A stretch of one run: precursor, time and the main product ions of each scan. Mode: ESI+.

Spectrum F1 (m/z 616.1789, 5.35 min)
-----
1. 164.9544[52]
2. 183.9565[56]
3. 205.9592[61]
4. 243.9434[100]
5. 245.9386[49]
6. 247.9348[175]
7. 269.9440[60]
8. 309.9568[52]
9. 310.9335[54]
10. 331.9652[54]
11. 393.9678[68]
12. 415.9693[66]
13. 497.1436[56]
14. 498.1479[284]
15. 499.1494[66]
16. 540.0059[120]
17. 557.1595[457]
18. 558.1686[70]
19. 559.1713[132]
20. 613.3423[54]
21. 614.1854[81]
22. 616.1741[999]
-----

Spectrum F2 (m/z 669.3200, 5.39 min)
-----
1. 99.9867[62]
2. 173.0434[59]
3. 213.1650[80]
4. 220.1545[64]
5. 247.1467[90]
6. 303.1452[59]
7. 339.1749[64]
8. 339.2142[95]
9. 343.1329[183]
10. 357.1480[999]
11. 358.1492[214]
12. 359.1574[162]
13. 367.2325[95]
14. 411.1981[70]
15. 469.2623[62]
16. 496.3066[67]
17. 556.6638[62]
18. 559.0793[64]
19. 568.3171[77]
20. 648.0012[67]
21. 653.4015[72]
22. 667.3384[95]
-----

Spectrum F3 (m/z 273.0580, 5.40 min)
-----
1. 83.0460[48]
2. 103.0797[52]
3. 118.9224[59]
4. 122.0702[52]
5. 136.1211[61]
6. 177.0202[269]
7. 177.0628[106]
8. 178.0593[59]
9. 179.0202[37]
10. 184.1955[54]
11. 198.0717[37]
12. 210.9595[43]
13. 212.2012[111]
14. 213.1996[43]
15. 239.1737[41]
16. 254.2392[143]
17. 255.2455[48]
18. 270.9349[41]
19. 271.1954[43]
20. 273.0605[999]
-----

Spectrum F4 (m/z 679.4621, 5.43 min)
-----
1. 112.1153[19]
2. 135.1165[18]
3. 172.1076[24]
4. 189.1235[17]
5. 195.0475[17]
6. 332.2261[20]
7. 335.1772[17]
8. 337.2143[21]
9. 369.1470[28]
10. 373.1797[23]
11. 380.9770[23]
12. 477.7426[17]
13. 484.3365[17]
14. 499.2723[19]
15. 551.2362[17]
16. 557.1584[21]
17. 565.3132[18]
18. 597.5292[25]
19. 617.1492[17]
20. 630.7241[19]
21. 668.2736[17]
22. 679.4585[999]
-----

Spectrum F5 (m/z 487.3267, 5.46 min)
-----
1. 88.0413[103]
2. 133.0968[61]
3. 155.1018[73]
4. 206.9771[66]
5. 258.1479[61]
6. 258.9939[110]
7. 291.1891[90]
8. 307.1918[88]
9. 330.0377[59]
10. 357.1471[110]
11. 392.2581[59]
12. 406.1754[66]
13. 417.8575[83]
14. 419.1710[151]
15. 426.1370[85]
16. 457.1963[71]
17. 461.1698[66]
18. 462.2130[64]
19. 484.2773[90]
20. 484.3757[66]
21. 485.2649[68]
22. 487.3224[999]
-----

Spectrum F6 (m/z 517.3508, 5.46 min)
-----
1. 85.0254[79]
2. 118.0831[70]
3. 129.1218[84]
4. 182.1151[115]
5. 184.0703[194]
6. 196.9361[79]
7. 222.0252[65]
8. 227.0415[73]
9. 243.2371[70]
10. 267.2017[90]
11. 310.1774[93]
12. 381.2966[79]
13. 387.1591[107]
14. 423.2659[65]
15. 428.1698[82]
16. 436.1165[93]
17. 454.1289[79]
18. 471.2716[79]
19. 502.1647[68]
20. 514.3078[73]
21. 515.2971[73]
22. 517.3508[999]
-----

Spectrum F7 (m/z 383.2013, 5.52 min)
-----
1. 79.0546[124]
2. 97.0615[64]
3. 115.0731[57]
4. 117.0707[114]
5. 129.0944[61]
6. 155.1062[114]
7. 160.1237[121]
8. 178.0117[67]
9. 203.1498[87]
10. 233.1451[87]
11. 241.1939[67]
12. 245.1352[71]
13. 267.0780[111]
14. 271.1335[91]
15. 274.1624[67]
16. 278.1512[61]
17. 305.2291[71]
18. 324.1830[77]
19. 361.0325[108]
20. 381.0828[77]
21. 381.2462[168]
22. 383.2019[999]
-----

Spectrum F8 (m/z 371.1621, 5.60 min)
-----
1. 97.1029[60]
2. 111.0467[84]
3. 136.0354[47]
4. 147.0501[60]
5. 185.0463[63]
6. 195.0961[79]
7. 231.0900[68]
8. 252.2074[79]
9. 254.9235[66]
10. 273.1797[87]
11. 286.0095[74]
12. 311.9510[66]
13. 328.2010[55]
14. 329.1986[45]
15. 369.1423[105]
16. 369.1871[63]
17. 371.1648[999]
-----

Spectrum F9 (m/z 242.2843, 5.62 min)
-----
1. 81.0670[91]
2. 85.0651[59]
3. 85.1008[147]
4. 86.0956[56]
5. 166.0855[150]
6. 209.1366[72]
7. 215.1625[43]
8. 242.2874[999]
-----

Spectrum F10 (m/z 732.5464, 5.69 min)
-----
1. 99.1150[336]
2. 117.0887[364]
3. 119.0933[271]
4. 125.0607[411]
5. 133.0905[224]
6. 172.0883[327]
7. 175.1336[224]
8. 204.0887[290]
9. 258.0722[205]
10. 319.1432[252]
11. 349.1873[233]
12. 349.9438[308]
13. 359.2360[224]
14. 369.2803[233]
15. 371.1646[719]
16. 373.1553[271]
17. 445.2214[233]
18. 657.3748[318]
19. 692.3347[327]
20. 719.0122[215]
21. 730.7737[271]
22. 732.5396[999]
-----

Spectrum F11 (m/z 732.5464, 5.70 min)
-----
1. 86.1017[213]
2. 117.0921[521]
3. 131.0673[191]
4. 141.1032[213]
5. 145.0994[235]
6. 195.1135[264]
7. 300.2501[184]
8. 305.1920[184]
9. 372.1786[198]
10. 381.2542[184]
11. 411.2679[242]
12. 420.1819[235]
13. 455.2519[184]
14. 465.3388[206]
15. 495.2724[206]
16. 600.3431[235]
17. 627.8079[250]
18. 665.4362[191]
19. 695.3704[206]
20. 696.4948[213]
21. 708.0110[250]
22. 732.5543[999]
-----

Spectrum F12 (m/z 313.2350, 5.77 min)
-----
1. 89.0602[309]
2. 99.0378[600]
3. 121.0999[400]
4. 125.0964[345]
5. 171.1020[472]
6. 175.1435[381]
7. 231.1780[418]
8. 240.1589[636]
9. 251.1419[327]
10. 279.2343[309]
11. 283.2568[999]
12. 291.0602[381]
13. 311.1137[908]
-----

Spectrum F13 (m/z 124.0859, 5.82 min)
-----
1. 123.0548[50]
2. 124.0382[61]
3. 124.0860[999]
-----

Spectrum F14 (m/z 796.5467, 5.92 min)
-----
1. 86.0987[68]
2. 117.0905[53]
3. 131.0695[51]
4. 140.0672[49]
5. 157.0854[54]
6. 216.0546[53]
7. 274.1870[59]
8. 313.0559[73]
9. 386.2234[59]
10. 433.2275[87]
11. 446.0718[48]
12. 454.2932[53]
13. 457.2787[46]
14. 467.2167[95]
15. 476.2458[70]
16. 476.2838[63]
17. 576.6885[48]
18. 632.4158[41]
19. 683.0151[48]
20. 747.2538[41]
21. 775.3528[56]
22. 796.5474[999]
-----

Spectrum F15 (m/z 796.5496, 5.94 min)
-----
1. 89.0544[50]
2. 131.0651[40]
3. 133.0885[38]
4. 166.0928[45]
5. 195.0033[52]
6. 197.1377[45]
7. 209.1206[38]
8. 220.1271[50]
9. 252.1862[54]
10. 275.1933[57]
11. 303.1096[43]
12. 314.2906[54]
13. 415.1838[42]
14. 469.2288[49]
15. 473.1627[40]
16. 529.2697[43]
17. 610.7483[45]
18. 658.4798[43]
19. 716.3928[52]
20. 747.0883[67]
21. 794.0928[60]
22. 796.5497[999]
-----

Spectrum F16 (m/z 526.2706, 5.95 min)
-----
1. 81.0679[128]
2. 95.0853[139]
3. 105.0709[168]
4. 121.1022[311]
5. 123.1177[128]
6. 133.0999[421]
7. 159.1484[157]
8. 199.1229[125]
9. 203.1798[343]
10. 204.1777[146]
11. 271.0379[128]
12. 285.1810[246]
13. 317.2098[136]
14. 343.2233[168]
15. 345.1996[393]
16. 405.2295[892]
17. 406.2295[278]
18. 463.2678[143]
19. 465.2467[945]
20. 466.2461[378]
21. 524.3101[146]
22. 526.2747[999]
-----

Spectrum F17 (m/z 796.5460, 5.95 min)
-----
1. 125.0283[50]
2. 246.9981[39]
3. 247.0880[43]
4. 255.0875[51]
5. 313.2768[70]
6. 331.6557[55]
7. 393.2366[41]
8. 414.4129[55]
9. 417.1409[46]
10. 446.2215[61]
11. 579.0870[44]
12. 580.2194[41]
13. 587.0916[41]
14. 634.5488[58]
15. 683.0176[48]
16. 696.4790[41]
17. 736.3528[56]
18. 777.0239[51]
19. 792.5939[128]
20. 793.3107[61]
21. 794.3732[46]
22. 796.5460[999]
-----

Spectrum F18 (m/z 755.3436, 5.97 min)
-----
1. 89.0596[76]
2. 146.0925[81]
3. 169.0956[74]
4. 172.1308[79]
5. 196.1159[79]
6. 204.0818[86]
7. 253.1973[303]
8. 254.1925[76]
9. 313.2273[217]
10. 395.2213[155]
11. 398.2859[76]
12. 455.2369[93]
13. 576.2812[96]
14. 636.3318[79]
15. 688.3635[88]
16. 693.3511[93]
17. 695.3297[320]
18. 696.3239[160]
19. 752.3444[105]
20. 753.3680[335]
21. 753.4987[973]
22. 755.3433[999]
-----

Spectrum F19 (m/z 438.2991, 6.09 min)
-----
1. 107.0868[83]
2. 114.0925[77]
3. 133.0934[99]
4. 150.1389[67]
5. 177.1630[349]
6. 207.1410[83]
7. 230.0385[80]
8. 233.0916[86]
9. 243.2062[86]
10. 266.2818[317]
11. 284.2959[131]
12. 317.2075[83]
13. 361.2757[67]
14. 364.8220[93]
15. 377.2395[96]
16. 395.2549[96]
17. 396.2605[86]
18. 399.2158[74]
19. 401.3566[74]
20. 421.3503[102]
21. 423.0924[67]
22. 438.2937[999]
-----

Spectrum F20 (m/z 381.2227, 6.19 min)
-----
1. 85.8999[95]
2. 167.0792[54]
3. 207.0864[65]
4. 231.0612[65]
5. 243.9573[59]
6. 267.1174[49]
7. 277.1722[41]
8. 292.9322[90]
9. 319.1584[65]
10. 322.2113[106]
11. 341.2096[175]
12. 359.2184[54]
13. 363.2291[41]
14. 379.1455[54]
15. 379.2021[46]
16. 381.2274[999]
-----

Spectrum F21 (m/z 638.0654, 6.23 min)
-----
1. 85.0992[282]
2. 89.0593[899]
3. 121.0635[257]
4. 133.0836[971]
5. 144.0744[210]
6. 177.1118[643]
7. 199.1242[222]
8. 210.1171[220]
9. 221.1420[254]
10. 247.2053[485]
11. 289.1962[300]
12. 291.2295[337]
13. 451.2247[289]
14. 495.2654[233]
15. 630.7247[250]
16. 632.0432[372]
17. 632.3801[294]
18. 632.7147[185]
19. 634.7748[187]
20. 636.0699[728]
21. 636.4094[555]
22. 638.0610[999]
-----

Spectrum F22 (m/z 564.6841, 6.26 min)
-----
1. 85.0994[475]
2. 89.0585[905]
3. 124.0805[240]
4. 133.0843[999]
5. 134.0906[171]
6. 144.0760[426]
7. 146.0930[186]
8. 166.0919[259]
9. 175.1006[308]
10. 177.1119[622]
11. 221.1409[413]
12. 243.1529[295]
13. 247.2078[312]
14. 265.1648[193]
15. 276.1584[240]
16. 291.2333[227]
17. 311.2033[208]
18. 333.2183[267]
19. 347.2161[163]
20. 407.2037[257]
21. 495.2543[272]
22. 562.7054[259]
-----

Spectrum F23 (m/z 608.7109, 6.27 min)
-----
1. 80.0531[215]
2. 89.0585[382]
3. 124.0781[154]
4. 133.0854[999]
5. 144.0774[146]
6. 166.0906[292]
7. 178.1144[142]
8. 188.1045[351]
9. 210.1158[200]
10. 229.1964[369]
11. 247.2046[217]
12. 254.1461[169]
13. 276.1535[138]
14. 289.1921[177]
15. 309.1706[152]
16. 431.2374[144]
17. 539.2909[142]
18. 602.6889[152]
19. 603.3663[229]
20. 606.7188[169]
21. 607.0631[177]
22. 608.7056[826]
-----

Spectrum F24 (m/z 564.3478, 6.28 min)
-----
1. 85.0995[306]
2. 89.0596[999]
3. 102.0677[236]
4. 124.0807[183]
5. 127.1459[185]
6. 133.0848[787]
7. 166.0905[388]
8. 177.1100[428]
9. 188.0984[194]
10. 209.1184[215]
11. 210.1166[353]
12. 221.1384[268]
13. 243.1495[229]
14. 247.2067[241]
15. 254.1440[241]
16. 289.1906[204]
17. 291.2341[433]
18. 311.1985[201]
19. 355.2260[195]
20. 407.1992[182]
21. 559.0045[253]
22. 564.3480[436]
-----

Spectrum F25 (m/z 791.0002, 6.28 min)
-----
1. 87.0422[308]
2. 89.0584[345]
3. 133.0857[679]
4. 144.0770[146]
5. 159.1027[85]
6. 165.0905[119]
7. 166.0882[164]
8. 177.1124[274]
9. 209.1149[87]
10. 247.2046[178]
11. 248.2099[89]
12. 291.2315[124]
13. 309.1888[84]
14. 363.1922[92]
15. 683.3957[144]
16. 717.0675[85]
17. 749.4498[103]
18. 782.4911[201]
19. 782.9862[87]
20. 788.5239[469]
21. 789.0196[757]
22. 790.9980[999]
-----

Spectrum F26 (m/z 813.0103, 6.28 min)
-----
1. 87.0424[136]
2. 89.0585[268]
3. 102.0663[99]
4. 121.0658[99]
5. 127.1463[98]
6. 133.0869[131]
7. 144.0791[89]
8. 166.0918[142]
9. 177.1080[162]
10. 184.0736[186]
11. 243.1539[71]
12. 247.2089[133]
13. 265.1682[104]
14. 291.2353[182]
15. 549.8289[75]
16. 772.0000[71]
17. 802.0056[83]
18. 802.5187[103]
19. 805.0191[89]
20. 810.5407[655]
21. 811.0362[707]
22. 813.0121[999]
-----

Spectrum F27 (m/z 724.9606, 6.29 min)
-----
1. 85.1021[138]
2. 87.0419[98]
3. 89.0579[236]
4. 133.0850[579]
5. 165.0905[114]
6. 177.1117[224]
7. 209.1172[91]
8. 221.1377[201]
9. 243.1535[190]
10. 247.2082[270]
11. 248.2090[148]
12. 291.2276[204]
13. 292.2385[113]
14. 309.1910[94]
15. 407.2064[102]
16. 713.9703[91]
17. 716.4411[162]
18. 717.4518[98]
19. 722.4779[538]
20. 722.9785[111]
21. 723.4249[86]
22. 724.9570[999]
-----

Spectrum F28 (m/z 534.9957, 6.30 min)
-----
1. 85.0993[262]
2. 89.0575[178]
3. 102.0666[182]
4. 121.0645[397]
5. 133.0847[999]
6. 144.0774[441]
7. 177.1119[690]
8. 188.1022[266]
9. 221.1381[400]
10. 232.1269[242]
11. 247.2049[286]
12. 265.1421[188]
13. 289.1874[185]
14. 291.2298[229]
15. 292.2369[168]
16. 311.2058[138]
17. 331.1685[178]
18. 451.2314[451]
19. 495.2516[340]
20. 527.9897[141]
21. 529.6470[215]
22. 532.2680[138]
-----

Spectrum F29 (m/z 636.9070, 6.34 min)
-----
1. 85.0994[102]
2. 89.0582[176]
3. 121.0635[104]
4. 127.1457[50]
5. 133.0848[245]
6. 155.0965[65]
7. 157.1187[65]
8. 165.0924[53]
9. 177.1124[199]
10. 209.1159[55]
11. 221.1399[120]
12. 247.2047[86]
13. 254.1448[53]
14. 291.2275[87]
15. 335.2592[51]
16. 625.9141[119]
17. 626.4171[77]
18. 628.3880[212]
19. 628.8954[84]
20. 634.4250[161]
21. 634.9323[159]
22. 636.9088[999]
-----

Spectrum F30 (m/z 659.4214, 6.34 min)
-----
1. 85.0989[165]
2. 87.0450[85]
3. 89.0574[380]
4. 121.0637[133]
5. 133.0838[253]
6. 165.0912[108]
7. 177.1104[259]
8. 199.1209[98]
9. 221.1411[316]
10. 227.1983[147]
11. 243.1462[118]
12. 247.2053[137]
13. 271.1472[91]
14. 451.2355[88]
15. 647.9164[171]
16. 650.4018[238]
17. 651.4135[150]
18. 656.4442[242]
19. 656.4856[165]
20. 656.9341[144]
21. 657.0707[120]
22. 659.4194[999]
-----

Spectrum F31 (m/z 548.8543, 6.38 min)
-----
1. 85.0998[195]
2. 89.0580[446]
3. 90.0616[236]
4. 121.0637[172]
5. 133.0847[995]
6. 144.0760[339]
7. 147.0795[187]
8. 155.0982[149]
9. 165.0944[393]
10. 166.0923[317]
11. 177.1112[454]
12. 267.1781[214]
13. 391.1853[229]
14. 439.2682[156]
15. 451.3600[195]
16. 472.3001[252]
17. 477.2756[328]
18. 493.3070[179]
19. 537.8549[183]
20. 540.3440[519]
21. 540.8432[187]
22. 548.8514[999]
-----

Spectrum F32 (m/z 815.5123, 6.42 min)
-----
1. 87.0444[20]
2. 89.0587[29]
3. 159.0847[21]
4. 184.0761[47]
5. 184.0979[32]
6. 185.0735[20]
7. 287.1469[26]
8. 291.2274[39]
9. 317.2538[20]
10. 443.2673[24]
11. 555.3007[28]
12. 565.2179[22]
13. 671.8307[21]
14. 689.7496[25]
15. 811.4103[42]
16. 811.5674[49]
17. 812.4416[27]
18. 812.5740[49]
19. 813.0092[22]
20. 813.3236[26]
21. 813.4302[39]
22. 815.5150[999]
-----

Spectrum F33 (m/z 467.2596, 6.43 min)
-----
1. 81.0303[29]
2. 81.0604[30]
3. 83.0116[28]
4. 91.0564[32]
5. 149.1214[29]
6. 186.1275[33]
7. 205.1913[52]
8. 227.2107[29]
9. 286.2137[28]
10. 323.2630[28]
11. 347.2201[102]
12. 348.2247[34]
13. 372.7004[29]
14. 399.1490[32]
15. 406.2692[31]
16. 407.2413[166]
17. 448.6601[29]
18. 464.2782[71]
19. 464.7859[32]
20. 465.2801[129]
21. 465.5084[40]
22. 467.2641[999]
-----

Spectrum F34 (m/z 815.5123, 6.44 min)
-----
1. 125.0006[31]
2. 133.0897[50]
3. 135.0821[28]
4. 170.0904[31]
5. 175.0991[28]
6. 177.1112[33]
7. 184.0725[217]
8. 291.2274[44]
9. 306.2773[27]
10. 374.7258[25]
11. 375.2036[52]
12. 427.3743[29]
13. 512.3136[27]
14. 691.3801[39]
15. 729.4024[40]
16. 811.5550[40]
17. 812.4225[81]
18. 812.5654[44]
19. 813.5136[42]
20. 813.5736[38]
21. 813.6726[42]
22. 815.5108[999]
-----

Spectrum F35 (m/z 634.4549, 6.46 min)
-----
1. 89.0582[173]
2. 101.0751[84]
3. 121.1025[93]
4. 133.0785[146]
5. 177.1134[84]
6. 219.1274[98]
7. 226.1206[78]
8. 232.1242[138]
9. 247.2088[118]
10. 257.2240[98]
11. 291.2309[311]
12. 399.2544[133]
13. 553.3022[95]
14. 557.3180[78]
15. 567.3110[89]
16. 610.3555[75]
17. 617.4217[193]
18. 618.4286[111]
19. 631.4534[91]
20. 631.9091[98]
21. 632.4331[138]
22. 634.4562[999]
-----

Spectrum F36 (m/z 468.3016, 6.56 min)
-----
1. 85.0273[47]
2. 89.0590[132]
3. 113.1355[44]
4. 123.1135[45]
5. 133.0858[43]
6. 146.0462[48]
7. 161.1287[51]
8. 166.0883[47]
9. 169.1913[77]
10. 171.1353[44]
11. 210.1220[55]
12. 225.1827[45]
13. 232.1339[44]
14. 241.1980[45]
15. 283.1739[72]
16. 450.0841[41]
17. 457.3309[43]
18. 457.8155[156]
19. 458.3135[69]
20. 465.3046[53]
21. 466.3055[68]
22. 468.2989[999]
-----

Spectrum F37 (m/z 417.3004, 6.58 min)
-----
1. 80.0493[223]
2. 83.0834[344]
3. 91.0508[203]
4. 95.0839[216]
5. 124.0821[432]
6. 137.0581[770]
7. 163.1132[317]
8. 165.0909[999]
9. 166.0932[358]
10. 167.9406[203]
11. 175.1157[344]
12. 176.1033[209]
13. 177.0859[310]
14. 203.1080[250]
15. 206.1286[243]
16. 208.0989[223]
17. 217.1208[297]
18. 380.8489[223]
19. 381.2704[243]
20. 399.2861[594]
21. 400.3008[459]
22. 417.2952[959]
-----

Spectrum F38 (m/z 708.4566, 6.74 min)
-----
1. 132.0991[236]
2. 135.1197[164]
3. 139.0575[193]
4. 143.0816[207]
5. 144.0663[200]
6. 185.0754[186]
7. 204.0256[243]
8. 204.0867[999]
9. 205.0916[171]
10. 206.0866[178]
11. 307.0122[171]
12. 321.2533[214]
13. 341.2453[200]
14. 343.1382[186]
15. 366.1397[193]
16. 415.2864[200]
17. 458.3488[264]
18. 519.3441[171]
19. 555.7902[271]
20. 558.3263[171]
21. 637.3264[285]
22. 655.4340[236]
-----

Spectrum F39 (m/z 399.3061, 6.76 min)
-----
1. 107.0806[56]
2. 125.0177[37]
3. 138.9792[44]
4. 149.1340[46]
5. 167.0318[42]
6. 231.9609[39]
7. 243.0648[49]
8. 247.2338[62]
9. 274.1523[28]
10. 280.1924[37]
11. 295.2228[37]
12. 296.2939[30]
13. 332.0181[35]
14. 363.2863[39]
15. 367.9994[51]
16. 371.2302[32]
17. 397.3050[30]
18. 397.3326[79]
19. 399.3057[999]
-----

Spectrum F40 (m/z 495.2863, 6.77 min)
-----
1. 81.0650[212]
2. 177.1614[167]
3. 194.1546[167]
4. 205.0958[197]
5. 213.1224[212]
6. 214.1185[197]
7. 215.1802[220]
8. 252.1316[182]
9. 280.2949[250]
10. 307.1007[167]
11. 316.2467[189]
12. 317.2158[159]
13. 375.2517[999]
14. 375.2996[159]
15. 378.3168[227]
16. 415.3370[182]
17. 435.2690[636]
18. 436.2518[197]
19. 436.2891[371]
20. 492.3660[167]
21. 493.2782[174]
22. 493.3142[621]
-----

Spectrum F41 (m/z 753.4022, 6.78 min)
-----
1. 84.0498[56]
2. 99.0799[63]
3. 145.1017[65]
4. 157.1194[88]
5. 198.0655[74]
6. 199.0582[56]
7. 215.1729[75]
8. 303.1630[50]
9. 321.2478[50]
10. 453.3054[162]
11. 455.1110[50]
12. 514.3198[52]
13. 551.3083[66]
14. 633.3524[95]
15. 634.3715[50]
16. 693.3918[172]
17. 750.2865[59]
18. 751.3666[54]
19. 751.4177[300]
20. 751.5206[316]
21. 751.8352[84]
22. 753.4020[999]
-----

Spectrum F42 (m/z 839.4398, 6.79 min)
-----
1. 102.0707[69]
2. 133.0871[115]
3. 184.0737[109]
4. 281.1063[67]
5. 341.1139[67]
6. 476.2259[67]
7. 477.8579[69]
8. 501.1500[67]
9. 539.3359[95]
10. 552.3501[73]
11. 599.3730[75]
12. 616.4523[65]
13. 635.9030[67]
14. 645.8702[69]
15. 659.3776[89]
16. 777.4406[87]
17. 779.4405[172]
18. 780.4113[79]
19. 780.6556[69]
20. 835.9948[63]
21. 837.4631[280]
22. 839.4486[999]
-----

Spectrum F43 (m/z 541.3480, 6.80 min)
-----
1. 89.0579[353]
2. 133.0856[88]
3. 145.0088[65]
4. 146.0882[62]
5. 166.0929[56]
6. 177.1152[172]
7. 188.1001[114]
8. 210.1193[58]
9. 243.1493[60]
10. 254.1460[69]
11. 271.2674[65]
12. 305.1499[101]
13. 311.2813[65]
14. 323.2236[58]
15. 350.3565[71]
16. 439.2736[103]
17. 528.0929[69]
18. 531.4337[60]
19. 534.3752[69]
20. 538.5341[58]
21. 538.8715[77]
22. 541.3477[999]
-----

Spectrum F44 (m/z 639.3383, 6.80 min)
-----
1. 113.1279[109]
2. 123.1145[96]
3. 127.0774[105]
4. 145.0998[182]
5. 165.0906[262]
6. 177.1200[140]
7. 193.0678[99]
8. 219.1440[109]
9. 239.1677[102]
10. 257.2342[150]
11. 297.2184[128]
12. 299.1908[96]
13. 323.2523[96]
14. 417.2667[96]
15. 519.2914[105]
16. 520.2906[128]
17. 579.3028[93]
18. 580.2967[105]
19. 580.3548[131]
20. 637.3503[185]
21. 637.3887[99]
22. 639.3409[999]
-----

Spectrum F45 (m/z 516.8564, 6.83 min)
-----
1. 80.0546[280]
2. 89.0579[999]
3. 117.0908[356]
4. 133.0849[923]
5. 177.1122[318]
6. 188.1038[280]
7. 215.1453[386]
8. 216.1777[220]
9. 221.1391[545]
10. 279.2121[250]
11. 325.2432[272]
12. 352.7610[250]
13. 363.1536[220]
14. 377.2151[348]
15. 417.7451[220]
16. 418.2331[227]
17. 483.3597[560]
18. 486.3236[220]
19. 506.3451[325]
20. 508.3394[363]
21. 508.8395[295]
22. 515.3240[220]
-----

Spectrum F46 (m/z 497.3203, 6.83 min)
-----
1. 89.0574[142]
2. 113.0992[42]
3. 133.0848[105]
4. 134.0903[54]
5. 178.1209[91]
6. 188.0436[45]
7. 188.1082[47]
8. 210.1115[69]
9. 232.1307[84]
10. 301.2140[50]
11. 315.2343[54]
12. 373.2301[56]
13. 375.2492[141]
14. 377.2274[59]
15. 395.2267[46]
16. 395.7365[67]
17. 396.2360[65]
18. 399.2761[64]
19. 435.2716[128]
20. 486.3398[58]
21. 495.2907[439]
22. 497.3240[999]
-----

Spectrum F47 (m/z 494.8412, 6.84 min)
-----
1. 89.0603[770]
2. 124.0803[313]
3. 131.0685[224]
4. 133.0873[999]
5. 144.0849[214]
6. 166.0876[233]
7. 177.1155[378]
8. 183.2181[219]
9. 188.1007[199]
10. 232.1250[224]
11. 254.1433[442]
12. 375.2488[363]
13. 384.2290[209]
14. 395.2288[487]
15. 435.2678[378]
16. 456.7634[224]
17. 472.2933[243]
18. 486.3266[373]
19. 486.8314[303]
20. 487.3399[532]
21. 493.2833[328]
22. 493.3120[606]
-----

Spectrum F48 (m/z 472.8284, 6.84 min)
-----
1. 89.0580[999]
2. 133.0835[593]
3. 134.0873[379]
4. 144.0768[538]
5. 177.1070[648]
6. 188.1071[296]
7. 208.1340[344]
8. 212.9518[386]
9. 251.0500[579]
10. 257.1866[289]
11. 276.1552[489]
12. 289.1618[282]
13. 307.1079[400]
14. 333.1866[324]
15. 362.2270[420]
16. 373.2097[813]
17. 373.7159[455]
18. 419.1900[303]
19. 461.8586[386]
20. 464.3062[331]
21. 464.8252[358]
22. 470.3510[331]
-----

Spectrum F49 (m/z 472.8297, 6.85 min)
-----
1. 85.0985[190]
2. 89.0584[999]
3. 124.0823[198]
4. 127.1400[216]
5. 133.0838[511]
6. 144.0754[306]
7. 166.0908[634]
8. 168.1086[257]
9. 177.1152[283]
10. 210.1111[339]
11. 221.1353[265]
12. 232.1321[201]
13. 254.1416[455]
14. 340.2296[194]
15. 363.1757[377]
16. 371.2226[224]
17. 371.2559[212]
18. 373.2147[470]
19. 373.7346[220]
20. 419.2358[224]
21. 464.3091[410]
22. 464.8149[291]
-----

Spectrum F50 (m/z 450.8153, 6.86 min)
-----
1. 89.0437[129]
2. 89.0582[401]
3. 127.1422[143]
4. 133.0848[999]
5. 146.0973[196]
6. 155.0951[158]
7. 161.1298[263]
8. 166.0928[277]
9. 177.1161[139]
10. 178.1139[244]
11. 188.1015[430]
12. 199.1221[158]
13. 210.1138[163]
14. 254.1525[239]
15. 265.1659[287]
16. 279.2066[139]
17. 318.1914[153]
18. 321.1406[139]
19. 340.2063[153]
20. 351.2046[282]
21. 351.6985[186]
22. 425.3164[139]
-----

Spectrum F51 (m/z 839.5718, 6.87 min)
-----
1. 74.9639[10]
2. 89.0588[22]
3. 117.0888[9]
4. 134.0921[9]
5. 135.1209[10]
6. 178.1184[12]
7. 184.0756[24]
8. 347.1165[12]
9. 449.7660[10]
10. 539.3396[22]
11. 599.3700[10]
12. 659.3835[11]
13. 720.4008[15]
14. 724.4950[9]
15. 779.4161[34]
16. 781.4262[14]
17. 789.3806[10]
18. 819.5898[12]
19. 835.6165[55]
20. 836.6201[45]
21. 837.4594[36]
22. 839.5717[999]
-----

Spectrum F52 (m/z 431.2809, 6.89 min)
-----
1. 89.0582[106]
2. 97.1023[39]
3. 98.9819[44]
4. 103.0442[39]
5. 127.1376[49]
6. 133.0835[180]
7. 138.0073[38]
8. 138.9781[41]
9. 151.0715[66]
10. 155.0941[95]
11. 166.0819[39]
12. 177.1099[137]
13. 211.2069[38]
14. 232.1347[88]
15. 235.1086[69]
16. 275.1257[55]
17. 339.2734[52]
18. 371.2308[39]
19. 398.7047[50]
20. 404.9527[38]
21. 407.7994[36]
22. 431.2851[999]
-----

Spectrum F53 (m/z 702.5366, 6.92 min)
-----
1. 85.0988[50]
2. 89.0584[114]
3. 117.0926[40]
4. 133.0859[175]
5. 159.1216[29]
6. 177.1152[59]
7. 184.0697[99]
8. 185.0850[33]
9. 271.2692[46]
10. 316.3069[27]
11. 355.8481[34]
12. 383.2404[24]
13. 584.9279[26]
14. 645.3720[30]
15. 673.3324[32]
16. 685.5139[133]
17. 686.5191[91]
18. 688.5255[24]
19. 699.4305[50]
20. 699.4898[40]
21. 699.5307[27]
22. 702.5336[999]
-----

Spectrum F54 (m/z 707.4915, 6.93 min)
-----
1. 87.0427[5]
2. 89.0599[6]
3. 184.0722[17]
4. 185.0757[5]
5. 703.5430[9]
6. 704.5486[11]
7. 705.4515[12]
8. 705.5269[9]
9. 707.4922[999]
-----

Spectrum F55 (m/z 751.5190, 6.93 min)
-----
1. 89.0583[20]
2. 133.0861[10]
3. 134.0877[8]
4. 184.0732[17]
5. 189.1580[8]
6. 248.1108[7]
7. 255.2078[9]
8. 372.2977[8]
9. 513.3275[11]
10. 573.3391[27]
11. 633.3594[15]
12. 691.4033[9]
13. 693.3853[26]
14. 694.3840[13]
15. 730.5536[16]
16. 747.5577[15]
17. 748.4343[9]
18. 748.5712[17]
19. 749.4671[22]
20. 749.5706[19]
21. 749.9724[8]
22. 751.5187[999]
-----

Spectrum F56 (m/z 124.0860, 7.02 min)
-----
1. 123.0938[141]
2. 124.0410[44]
3. 124.0863[999]
4. 124.1175[48]
-----

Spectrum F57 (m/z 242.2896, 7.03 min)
-----
1. 85.1015[999]
2. 86.1021[139]
3. 222.7820[139]
4. 240.2916[156]
-----

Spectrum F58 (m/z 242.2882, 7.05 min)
-----
1. 85.1026[18]
2. 86.0578[6]
3. 86.0980[9]
4. 99.1166[23]
5. 186.1205[6]
6. 199.2257[5]
7. 242.2845[999]
-----

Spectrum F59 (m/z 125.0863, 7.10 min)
-----
1. 124.0422[68]
2. 124.0854[999]
3. 124.1144[49]
4. 125.0704[279]
5. 125.0874[224]
-----

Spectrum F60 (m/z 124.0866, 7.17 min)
-----
1. 83.0617[29]
2. 124.0860[999]
-----

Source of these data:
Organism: Homo sapiens
Acquired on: maXis impact HD
Study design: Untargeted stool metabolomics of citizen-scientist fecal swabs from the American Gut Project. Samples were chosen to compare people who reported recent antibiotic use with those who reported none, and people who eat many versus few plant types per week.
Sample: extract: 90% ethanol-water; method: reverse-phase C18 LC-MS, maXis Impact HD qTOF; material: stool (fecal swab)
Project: American Gut Phase 1 - Metabolomics
